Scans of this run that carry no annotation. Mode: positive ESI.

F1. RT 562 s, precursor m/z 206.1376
76.0706:11,162.1088:18,163.0548:17,188.1278:16,189.1372:8,206.1365:100

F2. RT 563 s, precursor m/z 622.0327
167.1781:5,184.9965:7,210.9247:6,225.0497:6,227.9261:5,228.9034:5,245.9441:5,248.9889:5,288.9294:10,289.9397:5,307.1547:6,316.9456:5,336.9486:8,373.9681:7,393.9753:5,457.9872:5,475.9892:5,540.0018:6,540.9931:6,558.0311:5,620.5247:6,622.0311:100

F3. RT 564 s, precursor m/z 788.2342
149.0511:18,179.0022:20,194.9942:21,196.1022:13,204.1760:13,224.0679:24,227.0637:14,261.0820:17,297.1021:13,298.1108:13,310.0707:15,423.1823:21,452.2989:16,489.3110:15,534.4036:14,742.4880:13,753.7466:13,785.5578:19,785.6697:15,786.0506:25,786.6572:29,788.2360:100

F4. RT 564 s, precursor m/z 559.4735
101.0680:28,105.0002:44,111.1283:26,120.9980:100,169.1973:41,197.0086:23,291.1930:25,292.1927:32,293.1950:30,301.2503:25,347.2235:30,352.3226:20,439.1873:26,504.0328:25,505.3724:15,541.8404:7,542.4778:57,543.3431:26,557.4632:9,559.4772:86

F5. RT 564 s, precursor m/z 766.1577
163.9288:12,164.9874:30,178.9970:61,180.9763:15,195.0017:21,197.0098:23,210.9890:21,213.0054:47,214.9833:14,229.0078:21,249.0794:24,281.1052:20,282.0455:18,285.0213:11,343.0720:11,373.0934:10,449.2885:11,663.4539:10,722.0130:11,763.1984:25,764.2035:17,766.1574:100

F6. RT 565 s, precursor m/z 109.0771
98.9559:23,109.0745:100

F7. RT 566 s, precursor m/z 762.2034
196.9913:26,223.0710:55,225.0437:60,281.0507:52,282.0531:35,297.0873:28,299.0528:37,300.0549:34,355.0667:50,356.0779:74,357.0716:39,359.0736:38,371.1088:41,372.1046:50,426.2142:26,433.3062:33,526.5334:27,601.4873:52,758.5443:54,759.6249:36,760.2026:100,762.1921:97

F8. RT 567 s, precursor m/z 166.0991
125.0847:3,125.1073:22,125.1684:4,166.0992:100

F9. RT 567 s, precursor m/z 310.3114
97.1003:100,139.1441:81,179.1016:35,193.0878:62,209.1307:51,268.2949:93,281.0622:12

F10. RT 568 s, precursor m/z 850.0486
193.1073:8,226.2519:8,256.9926:6,264.9348:6,319.9317:5,348.2928:5,371.0746:5,403.9604:6,483.9519:5,510.2364:4,543.9700:6,570.2832:8,577.3747:6,675.9840:7,755.5121:5,801.5085:5,807.9099:6,807.9992:100,834.6287:7,846.6734:8,847.2369:6,850.0413:12

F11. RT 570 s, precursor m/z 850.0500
187.1109:10,225.9240:10,267.9911:7,269.9518:12,281.1005:12,420.3136:8,421.9728:10,445.1300:10,453.9161:10,515.9622:8,543.9575:10,593.6218:7,611.3906:6,655.9779:8,676.0087:7,696.9886:8,735.7065:8,808.0031:100,808.0660:11,809.0069:24,830.6191:11,850.0544:58

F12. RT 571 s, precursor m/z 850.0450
175.1251:11,210.9283:10,212.0236:10,228.9024:12,239.0057:12,248.9241:25,254.1238:11,291.9334:13,335.3336:13,355.0778:17,359.9509:16,374.2257:10,502.0237:12,543.9785:17,544.9684:11,583.9790:12,603.1180:10,641.4229:10,675.9822:15,808.0002:100,809.0249:12,850.0389:43

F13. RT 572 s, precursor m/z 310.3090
153.1238:17,197.1078:13,201.1652:18,256.0603:20,268.3019:33,310.3077:100

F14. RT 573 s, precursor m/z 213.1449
97.1007:19,157.0625:20,173.0859:10,179.1451:13,213.1439:100

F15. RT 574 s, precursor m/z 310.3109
156.1753:100,162.0953:15,256.2320:36,268.3233:16,269.2968:99

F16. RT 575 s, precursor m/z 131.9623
103.9554:40,121.9686:100

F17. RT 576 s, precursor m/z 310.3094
85.1045:20,97.1017:22,153.0931:15,269.2540:7,310.3073:100

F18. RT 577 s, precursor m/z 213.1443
139.1098:20,170.1863:17,186.0947:5,195.0758:19,213.1409:100

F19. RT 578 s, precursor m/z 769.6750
164.9864:7,178.9982:22,180.9917:4,184.1351:4,194.9956:8,197.0114:5,198.9769:6,199.9921:4,210.9912:7,212.9999:4,228.9977:7,230.9755:3,250.0811:4,263.0986:10,265.1092:4,313.2000:4,435.2956:4,513.3708:5,766.8104:13,767.0981:4,767.8090:15,769.6747:100

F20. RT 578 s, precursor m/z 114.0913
113.0691:10,113.1105:9,114.0916:100,114.4132:2

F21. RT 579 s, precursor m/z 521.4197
179.9921:2,223.0629:4,240.0027:2,299.2557:1,333.2394:3,354.2427:8,416.0332:3,461.4139:4,491.2807:3,519.4890:4,521.4196:100

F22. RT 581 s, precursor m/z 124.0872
123.0926:10,123.9665:5,124.0865:100,124.1276:1

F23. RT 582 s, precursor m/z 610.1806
149.0421:29,199.0989:25,221.0818:63,237.1052:47,239.1066:30,266.9260:29,266.9962:55,281.0501:77,282.0509:67,282.2914:27,285.0058:37,299.0641:35,322.0826:35,326.9550:29,339.3448:23,355.0672:100,356.0659:81,357.0693:35,400.9846:46,401.9853:66,415.0399:28,454.5257:35

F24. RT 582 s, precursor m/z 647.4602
235.1237:23,273.1027:7,367.1461:26,385.2249:6,423.1805:13,424.2188:22,479.2613:38,480.3047:16,480.4519:15,535.3328:100,535.3854:20,536.3271:47,591.4260:43,603.6619:21,609.4116:11,644.5933:17,645.5010:20,647.4644:54

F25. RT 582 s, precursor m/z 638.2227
125.0768:15,195.1288:17,197.0445:16,240.9640:19,275.0886:13,339.2836:27,341.2979:12,349.1901:22,440.2167:11,553.3973:10,600.4437:12,635.1283:20,635.4360:9,636.4690:4,638.2167:100

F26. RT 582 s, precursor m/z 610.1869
101.0710:8,147.0716:5,221.0822:6,222.0852:10,239.0989:8,239.1625:6,268.9774:7,281.0531:27,282.0568:6,283.2646:6,285.0089:10,302.0638:5,310.3088:5,355.0698:97,355.1118:7,356.0746:15,371.1048:7,372.0981:6,384.9612:7,418.9986:7,569.9641:5,610.1855:100

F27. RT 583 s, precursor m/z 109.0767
80.9360:20,109.0738:100

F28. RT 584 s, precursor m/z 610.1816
101.0761:28,149.0525:6,221.0636:27,221.0821:35,239.0909:34,275.2712:17,285.0100:78,299.0621:19,301.0807:30,326.9630:24,337.3802:22,355.0727:100,355.1135:23,356.0660:32,357.0598:20,371.1058:15,396.3925:13,454.4820:16,563.5355:26,577.1335:13,607.5710:13,610.1785:79

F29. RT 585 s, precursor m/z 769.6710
164.9842:14,178.9979:16,180.9771:6,180.9964:6,181.9748:5,182.0078:5,194.9988:8,197.0092:7,198.9898:5,210.0052:6,210.9866:11,214.9832:10,228.9972:9,299.0743:6,431.2708:10,435.2738:9,766.8248:11,767.7082:5,767.7568:5,767.8248:18,767.9536:9,769.6721:100

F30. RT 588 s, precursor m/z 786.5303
122.0980:4,123.0926:25,124.0871:100,125.0825:38,126.0866:6,327.0767:10,383.1427:10,384.1396:5,439.2029:13,440.2103:7,495.2635:20,496.2656:9,497.2729:4,551.3322:17,552.3303:5,607.3954:12,608.3997:10,663.4572:65,664.4670:19,786.5276:12

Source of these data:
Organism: Homo sapiens
Instrument: maXis
Study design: Saliva from children with severe dental caries and caries-free children was profiled by untargeted LC-MS/MS to check whether small-molecule profiles differ with oral health status. The results were compared with biosynthetic gene clusters predicted from oral metagenomes.
Dentition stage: Mixed
Extract: methanol-water (4:1)
Material: saliva
Method: C18 reverse phase, ESI positive, maXis
Clinical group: severe dental caries
Data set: Children Saliva
